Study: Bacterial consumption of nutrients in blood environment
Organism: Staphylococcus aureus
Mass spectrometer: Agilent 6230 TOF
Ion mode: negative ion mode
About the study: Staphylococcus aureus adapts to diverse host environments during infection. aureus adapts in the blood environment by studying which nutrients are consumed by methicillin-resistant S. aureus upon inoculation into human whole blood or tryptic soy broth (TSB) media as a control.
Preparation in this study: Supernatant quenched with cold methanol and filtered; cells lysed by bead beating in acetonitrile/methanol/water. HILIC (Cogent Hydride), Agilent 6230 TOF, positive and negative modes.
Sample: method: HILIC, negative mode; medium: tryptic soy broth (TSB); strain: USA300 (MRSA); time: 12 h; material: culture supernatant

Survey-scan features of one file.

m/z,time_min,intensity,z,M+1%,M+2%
286.918,0.27,5.7e3,-,-,-
194.906,0.52,6.4e3,-,-,-
138.859,0.57,7.9e3,-,-,-
194.911,0.67,5.7e3,-,-,-
293.047,0.75,4.1e4,-,-,-
377.069,0.75,3.9e4,-,-,-
253.016,0.75,3.3e4,-,-,-
331.103,0.75,3.2e4,-,-,-
309.043,0.75,3.2e4,-,-,-
291.067,0.75,2.2e4,-,-,-
363.038,0.75,2.0e4,-,-,-
277.019,0.75,1.8e4,-,-,-
245.010,0.75,1.7e4,-,-,-
215.036,0.75,1.7e4,-,-,-
114.933,0.75,1.5e4,-,-,-
243.067,0.75,1.0e4,-,-,-
400.945,0.75,9.3e3,-,-,-
337.039,0.75,7.0e3,-,-,-
1138.018,0.75,6.9e3,-,-,-
246.904,0.75,5.9e3,-,-,-
201.021,0.77,4.1e4,-,-,-
1108.009,0.77,3.3e4,1,30,40
172.990,0.77,2.9e4,-,-,-
1158.986,0.77,2.4e4,1,33,20
158.924,0.77,1.6e4,-,-,-
383.058,0.77,1.6e4,-,-,-
210.968,0.77,1.6e4,-,-,-
252.946,0.77,1.4e4,-,-,-
212.001,0.77,1.4e4,-,-,-
192.962,0.77,1.4e4,-,-,-
336.950,0.77,1.3e4,-,-,-
503.037,0.77,1.3e4,1,30,58
349.024,0.77,1.2e4,-,-,-
298.040,0.77,1.2e4,-,-,-
211.933,0.77,9.0e3,-,-,-
244.905,0.77,7.6e3,-,-,-
198.988,0.77,7.2e3,-,-,-
452.060,0.77,6.9e3,-,-,-
1124.006,0.77,6.5e3,-,-,-
431.058,0.77,6.0e3,-,-,-
357.836,0.77,5.7e3,-,-,-
184.957,0.79,4.2e4,-,-,-
518.089,0.79,3.9e4,1,27,17
254.963,0.79,3.4e4,-,-,-
79.957,0.79,2.4e4,-,-,-
349.874,0.79,2.0e4,-,-,-
216.929,0.79,1.9e4,-,-,-
392.005,0.79,1.4e4,-,-,-
550.116,0.79,1.4e4,-,-,-
249.971,0.79,1.1e4,-,-,-
455.016,0.79,1.1e4,-,-,-
449.068,0.79,1.0e4,-,-,-
184.910,0.79,9.3e3,-,-,-
379.968,0.79,9.2e3,-,-,-
300.917,0.79,8.4e3,-,-,-
182.013,0.79,7.8e3,-,-,-
384.061,0.79,7.8e3,-,-,-
235.986,0.79,7.1e3,-,-,-
474.064,0.79,7.1e3,-,-,-
286.935,0.79,6.5e3,-,-,-
463.084,0.79,5.7e3,-,-,-
172.939,0.79,5.6e3,-,-,-
312.025,0.79,5.6e3,-,-,-
637.147,0.80,3.8e4,1,31,16
286.005,0.80,2.1e4,-,-,-
270.985,0.80,9.9e3,-,-,-
458.067,0.80,7.2e3,-,-,-
84.951,0.80,6.7e3,-,-,-
627.106,0.80,6.7e3,-,-,-
219.991,0.80,6.4e3,-,-,-
424.085,0.82,2.6e4,-,-,-
153.018,0.82,2.3e4,-,-,-
409.976,0.82,1.8e4,1,23,-
289.948,0.82,1.7e4,-,-,-
300.014,0.82,1.5e4,-,-,-
143.912,0.82,9.6e3,-,-,-
290.069,0.82,9.6e3,-,-,-
421.934,0.82,7.9e3,-,-,-
333.967,0.82,7.3e3,-,-,-
198.814,0.82,6.7e3,-,-,-
442.049,0.82,5.9e3,-,-,-
797.250,0.82,5.9e3,-,-,-
314.723,0.82,5.1e3,-,-,-
243.756,0.84,4.0e4,-,-,-
239.759,0.84,2.5e4,-,-,-
303.885,0.84,2.4e4,-,-,-
200.953,0.84,2.2e4,-,-,-
445.733,0.84,1.5e4,-,-,-
245.756,0.84,1.4e4,-,-,-
410.067,0.84,1.0e4,1,36,-
359.019,0.84,8.3e3,-,-,-
287.704,0.84,7.5e3,-,-,-
216.791,0.84,7.1e3,-,-,-
665.143,0.84,7.0e3,-,-,-
343.025,0.84,6.6e3,-,-,-
443.735,0.84,6.5e3,-,-,-
443.901,0.84,5.5e3,-,-,-
480.959,0.85,2.9e4,1,17,15
229.962,0.85,2.7e4,-,-,-
301.887,0.85,2.5e4,-,-,-
232.975,0.85,2.4e4,-,-,-
255.994,0.85,1.5e4,-,-,-
329.013,0.85,1.5e4,-,-,-
263.068,0.85,1.4e4,-,-,-
447.732,0.85,1.1e4,-,-,-
1099.837,0.85,7.6e3,1,34,96
284.989,0.85,7.3e3,-,-,-
200.813,0.85,7.0e3,-,-,-
191.001,0.85,6.0e3,-,-,-
194.910,0.85,5.9e3,-,-,-
192.911,0.85,5.7e3,-,-,-
164.985,0.85,5.3e3,-,-,-
220.767,0.87,4.3e4,-,-,-
357.078,0.87,4.1e4,1,15,15
287.985,0.87,2.7e4,-,-,-
279.017,0.87,2.4e4,-,-,-
194.995,0.87,2.1e4,-,-,-
525.131,0.87,1.9e4,1,29,-
398.033,0.87,1.8e4,-,-,-
344.012,0.87,1.5e4,1,33,29
387.020,0.87,1.3e4,-,-,-
382.038,0.87,1.1e4,-,-,-
539.112,0.87,8.7e3,-,-,-
213.014,0.87,8.0e3,-,-,-
314.998,0.87,7.5e3,-,-,-
299.002,0.87,7.2e3,-,-,-
430.058,0.87,7.1e3,-,-,-
333.023,0.87,6.5e3,-,-,-
399.789,0.87,6.2e3,-,-,-
237.011,0.87,6.1e3,-,-,-
176.984,0.87,5.9e3,-,-,-
999.920,0.89,2.6e4,1,23,97
264.949,0.89,9.8e3,-,-,-
360.005,0.89,8.7e3,-,-,-
317.995,0.89,6.5e3,-,-,-
182.994,0.89,6.3e3,-,-,-
332.010,0.90,1.9e4,-,-,-
401.786,0.90,1.0e4,-,-,-
300.971,0.92,1.1e4,-,-,-
249.964,0.92,1.0e4,-,-,-
218.788,0.92,9.6e3,-,-,-
403.783,0.92,5.1e3,-,-,-
257.732,0.94,1.7e4,-,-,-
259.730,0.94,1.5e4,-,-,-
303.680,0.94,1.3e4,-,-,-
301.682,0.94,1.2e4,-,-,-
305.678,0.94,8.0e3,-,-,-
255.735,0.94,7.3e3,-,-,-
272.933,0.95,2.4e4,-,-,-
308.910,0.95,1.4e4,1,22,53
309.987,0.95,1.1e4,-,-,-
1053.892,0.95,6.5e3,-,-,-
261.728,0.95,6.3e3,-,-,-
381.008,0.95,5.3e3,-,-,-
213.784,0.97,2.2e4,-,-,-
266.739,0.97,9.4e3,-,-,-
335.850,0.97,5.6e3,-,-,-
259.936,0.99,2.1e4,-,-,-
215.780,0.99,1.6e4,-,-,-
268.739,0.99,8.8e3,-,-,-
402.996,0.99,8.0e3,-,-,-
182.811,0.99,5.8e3,-,-,-
369.007,1.00,2.3e4,-,-,-
423.325,1.00,1.5e4,-,-,-
217.779,1.00,5.6e3,-,-,-
207.811,1.02,3.7e4,-,-,-
211.802,1.02,3.0e4,-,-,-
96.969,1.02,1.6e4,-,-,-
230.968,1.02,1.3e4,-,-,-
176.012,1.02,1.0e4,-,-,-
225.006,1.02,8.8e3,-,-,-
71.014,1.02,7.0e3,-,-,-
210.807,1.02,5.6e3,-,-,-
173.840,1.04,2.4e4,-,-,-
175.838,1.04,2.0e4,-,-,-
92.927,1.04,2.0e4,-,-,-
257.131,1.04,1.5e4,-,-,-
181.013,1.04,1.4e4,-,-,-
189.038,1.04,1.4e4,-,-,-
224.019,1.04,9.3e3,-,-,-
264.944,1.04,9.0e3,-,-,-
170.848,1.04,8.0e3,-,-,-
378.918,1.04,6.4e3,-,-,-
295.047,1.04,6.4e3,-,-,-
98.966,1.04,5.9e3,-,-,-
495.302,1.04,5.3e3,-,-,-
410.219,1.05,4.0e4,-,-,-
169.833,1.05,3.4e4,-,-,-
210.075,1.05,3.2e4,-,-,-
201.803,1.05,2.6e4,-,-,-
167.835,1.05,2.4e4,-,-,-
354.182,1.05,2.2e4,-,-,-
171.831,1.05,1.9e4,-,-,-
218.965,1.05,8.2e3,-,-,-
137.023,1.07,3.6e4,-,-,-
193.085,1.07,2.2e4,-,-,-
292.166,1.07,2.1e4,-,-,-
94.924,1.07,1.4e4,-,-,-
328.147,1.07,1.1e4,-,-,-
130.928,1.07,5.2e3,-,-,-
93.034,1.09,2.2e4,-,-,-
607.130,1.10,3.6e4,-,-,-
637.142,1.10,3.0e4,-,-,-
296.071,1.10,2.1e4,-,-,-
393.144,1.10,1.2e4,-,-,-
121.028,1.10,8.6e3,-,-,-
189.074,1.12,4.0e4,-,-,-
151.039,1.12,3.9e4,-,-,-
188.034,1.12,3.8e4,-,-,-
204.060,1.12,3.5e4,-,-,-
140.931,1.12,1.4e4,-,-,-
1056.935,1.12,8.7e3,-,-,-
288.105,1.14,4.3e4,-,-,-
338.088,1.14,1.4e4,-,-,-
363.033,1.14,1.2e4,-,-,-
410.126,1.14,8.8e3,-,-,-
177.074,1.15,4.5e4,-,-,-
239.982,1.15,3.9e4,-,-,-
456.181,1.15,3.4e4,-,-,-
271.993,1.15,2.9e4,-,-,-
232.116,1.15,2.8e4,-,-,-
210.994,1.15,2.8e4,-,-,-
397.048,1.15,2.7e4,-,-,-
159.028,1.15,2.5e4,-,-,-
464.161,1.15,2.4e4,-,-,-
234.993,1.15,2.1e4,-,-,-
195.000,1.15,1.7e4,-,-,-
161.007,1.15,1.5e4,-,-,-
457.168,1.15,1.3e4,-,-,-
469.134,1.15,1.2e4,-,-,-
580.209,1.15,1.2e4,-,-,-
532.197,1.15,1.1e4,-,-,-
553.187,1.15,1.1e4,-,-,-
392.141,1.15,9.3e3,-,-,-
468.168,1.15,8.4e3,-,-,-
105.016,1.17,4.5e4,-,-,-
185.004,1.17,4.0e4,-,-,-
523.127,1.17,3.8e4,-,-,-
304.100,1.17,3.5e4,-,-,-
491.154,1.17,3.4e4,-,-,-
180.981,1.17,3.3e4,-,-,-
452.102,1.17,3.2e4,-,-,-
182.998,1.17,2.5e4,-,-,-
101.024,1.17,2.3e4,-,-,-
261.029,1.17,2.2e4,-,-,-
142.992,1.17,2.0e4,-,-,-
213.009,1.17,2.0e4,-,-,-
474.193,1.17,1.6e4,-,-,-
364.031,1.17,1.6e4,-,-,-
582.193,1.17,1.5e4,-,-,-
243.020,1.17,1.4e4,-,-,-
538.171,1.17,1.4e4,-,-,-
506.160,1.17,1.0e4,-,-,-
409.132,1.17,1.0e4,-,-,-
137.968,1.17,9.7e3,-,-,-
419.134,1.19,4.1e4,-,-,-
1024.005,1.19,3.2e4,-,-,-
617.231,1.19,2.6e4,1,45,40
375.139,1.19,2.1e4,-,-,-
197.012,1.19,1.7e4,-,-,-
444.166,1.19,1.6e4,-,-,-
206.077,1.19,1.1e4,-,-,-
430.146,1.19,1.0e4,-,-,-
254.988,1.19,9.8e3,-,-,-
124.953,1.19,8.9e3,-,-,-
114.933,1.19,7.3e3,-,-,-
959.982,1.19,7.1e3,-,-,-
158.080,1.20,2.7e4,-,-,-
197.017,1.20,1.9e4,-,-,-
361.124,1.20,1.3e4,-,-,-
169.984,1.20,5.8e3,-,-,-
345.963,1.22,3.4e4,1,27,-
172.096,1.22,3.0e4,-,-,-
327.998,1.22,2.3e4,-,-,-
220.064,1.22,1.9e4,-,-,-
130.997,1.22,1.4e4,-,-,-
547.175,1.22,1.2e4,-,-,-
57.035,1.22,9.4e3,-,-,-
855.255,1.24,2.5e4,1,37,-
391.136,1.24,1.2e4,-,-,-
385.071,1.24,8.0e3,-,-,-
190.016,1.25,3.7e4,-,-,-
173.090,1.25,1.4e4,-,-,-
672.236,1.27,3.8e4,-,-,-
1010.026,1.27,2.9e4,1,25,-
1107.047,1.27,2.7e4,-,-,-
211.061,1.27,1.6e4,-,-,-
142.049,1.27,1.4e4,-,-,-
352.102,1.27,1.3e4,-,-,-
410.142,1.27,1.2e4,-,-,-
664.260,1.27,8.7e3,-,-,-
604.198,1.27,6.6e3,-,-,-
661.253,1.27,5.7e3,-,-,-
257.033,1.29,4.3e4,-,-,-
212.049,1.29,3.3e4,-,-,-
118.998,1.29,2.8e4,-,-,-
434.142,1.29,2.7e4,-,-,-
197.023,1.29,2.7e4,-,-,-
198.033,1.29,2.6e4,-,-,-
138.860,1.29,2.3e4,-,-,-
215.014,1.29,2.0e4,-,-,-
178.839,1.29,1.6e4,-,-,-
144.063,1.29,1.5e4,-,-,-
149.996,1.29,1.3e4,-,-,-
1053.871,1.29,1.3e4,-,-,-
219.008,1.29,1.2e4,-,-,-
160.023,1.29,1.2e4,-,-,-
355.094,1.29,1.1e4,-,-,-
162.032,1.29,1.1e4,-,-,-
678.279,1.29,8.7e3,-,-,-
882.292,1.29,7.8e3,-,-,-
387.066,1.29,7.5e3,-,-,-
528.126,1.29,7.4e3,-,-,-
151.006,1.29,7.3e3,-,-,-
137.980,1.29,7.3e3,-,-,-
353.096,1.29,7.3e3,-,-,-
769.339,1.29,6.4e3,-,-,-
72.993,1.29,5.7e3,-,-,-
630.142,1.30,4.0e4,1,28,-
169.023,1.30,4.0e4,-,-,-
105.018,1.30,4.0e4,-,-,-
331.148,1.30,2.8e4,-,-,-
220.075,1.30,2.3e4,-,-,-
140.995,1.30,2.2e4,-,-,-
635.206,1.30,1.9e4,1,41,-
691.232,1.30,1.7e4,1,40,-
171.020,1.30,1.6e4,-,-,-
202.066,1.30,1.4e4,-,-,-
75.008,1.30,1.4e4,-,-,-
329.023,1.30,1.2e4,-,-,-
333.116,1.30,1.2e4,-,-,-
116.034,1.30,1.1e4,-,-,-
562.189,1.30,1.1e4,-,-,-
657.190,1.30,1.0e4,-,-,-
713.218,1.30,1.0e4,-,-,-
71.014,1.30,9.2e3,-,-,-
294.109,1.30,9.0e3,-,-,-
327.082,1.30,8.7e3,-,-,-
199.023,1.30,8.3e3,-,-,-
247.047,1.30,8.2e3,-,-,-
338.101,1.30,7.1e3,-,-,-
331.014,1.30,6.6e3,-,-,-
130.047,1.32,2.9e4,-,-,-
239.076,1.32,2.2e4,-,-,-
267.104,1.32,2.1e4,-,-,-
253.089,1.32,1.7e4,-,-,-
363.107,1.32,1.6e4,-,-,-
548.176,1.32,1.4e4,-,-,-
860.313,1.32,1.0e4,1,47,-
287.084,1.32,1.0e4,-,-,-
916.342,1.32,9.2e3,-,-,-
158.043,1.32,9.2e3,-,-,-
287.117,1.32,7.7e3,-,-,-
787.298,1.32,5.8e3,-,-,-
189.950,1.34,2.6e4,-,-,-
619.212,1.34,2.1e4,1,35,-
342.052,1.34,7.8e3,-,-,-
490.168,1.34,7.6e3,-,-,-
802.310,1.34,7.0e3,-,-,-
549.187,1.34,6.0e3,-,-,-
401.059,1.35,1.7e4,-,-,-
319.094,1.35,1.2e4,-,-,-
168.021,1.35,1.1e4,-,-,-
773.283,1.35,1.0e4,-,-,-
116.925,1.35,9.3e3,-,-,-
321.073,1.35,7.9e3,-,-,-
130.928,1.35,7.8e3,-,-,-
633.241,1.35,6.8e3,-,-,-
102.019,1.35,5.6e3,-,-,-
163.024,1.37,3.8e4,-,-,-
306.081,1.37,2.4e4,-,-,-
245.078,1.37,1.8e4,-,-,-
231.057,1.37,1.3e4,-,-,-
149.008,1.37,1.2e4,-,-,-
345.096,1.37,1.2e4,-,-,-
206.061,1.37,1.1e4,-,-,-
800.334,1.37,7.1e3,-,-,-
462.163,1.37,7.0e3,-,-,-
428.137,1.37,7.0e3,-,-,-
544.186,1.37,6.8e3,-,-,-
917.342,1.37,6.4e3,-,-,-
856.355,1.37,5.3e3,-,-,-
254.078,1.39,3.3e4,-,-,-
280.095,1.39,2.5e4,-,-,-
234.053,1.39,2.2e4,-,-,-
733.289,1.39,1.9e4,1,46,31
715.278,1.39,1.9e4,1,45,-
207.046,1.39,1.6e4,-,-,-
249.074,1.39,1.6e4,-,-,-
405.148,1.39,1.4e4,-,-,-
485.184,1.39,1.4e4,-,-,-
368.105,1.39,9.9e3,-,-,-
349.106,1.39,8.9e3,-,-,-
533.198,1.39,8.6e3,-,-,-
131.045,1.39,5.3e3,-,-,-
709.239,1.39,5.1e3,-,-,-
297.053,1.40,3.9e4,-,-,-
588.198,1.40,3.3e4,-,-,-
392.129,1.40,3.2e4,-,-,-
378.155,1.40,2.8e4,-,-,-
